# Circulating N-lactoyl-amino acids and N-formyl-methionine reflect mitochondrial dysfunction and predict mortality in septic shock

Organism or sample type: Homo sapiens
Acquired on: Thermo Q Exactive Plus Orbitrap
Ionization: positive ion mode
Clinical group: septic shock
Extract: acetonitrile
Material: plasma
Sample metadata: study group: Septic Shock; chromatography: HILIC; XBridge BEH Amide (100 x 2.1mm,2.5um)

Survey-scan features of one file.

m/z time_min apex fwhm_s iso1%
100.112 2.01 2.1e5 40 -
328.205 2.01 2.1e5 15 32
177.112 2.01 1.6e5 12 -
437.236 2.01 1.5e5 17 -
476.306 2.03 2.0e6 19 24
223.084 2.03 4.8e5 14 -
258.066 2.03 3.0e5 13 -
188.128 2.03 2.0e5 17 -
156.066 2.03 1.3e5 23 -
125.107 2.05 1.4e6 13 10
186.126 2.05 4.0e5 13 -
165.066 2.05 3.2e5 13 -
98.060 2.05 2.4e5 7 -
232.064 2.05 1.7e5 14 -
121.065 2.07 1.2e6 22 -
212.118 2.07 7.4e5 19 15
95.049 2.09 1.7e6 20 8
123.044 2.09 1.2e6 20 7
124.052 2.09 4.4e5 21 -
91.054 2.09 3.6e5 28 -
122.036 2.09 2.6e5 20 -
118.065 2.11 8.3e5 21 -
143.118 2.11 7.0e5 14 -
185.137 2.11 3.9e5 14 -
109.065 2.11 3.1e5 21 -
230.093 2.11 2.4e5 20 -
167.078 2.11 1.7e5 17 -
185.117 2.11 1.6e5 14 -
149.062 2.11 1.5e5 13 -
109.028 2.11 1.4e5 22 -
217.024 2.12 5.8e5 23 -
257.040 2.12 4.2e5 24 -
173.129 2.12 3.4e5 13 -
200.055 2.12 3.0e5 14 -
235.070 2.12 2.5e5 16 -
348.072 2.12 2.4e5 23 -
230.114 2.12 2.1e5 21 -
130.050 2.12 2.1e5 22 -
226.180 2.12 1.6e5 23 -
217.159 2.12 1.5e5 27 -
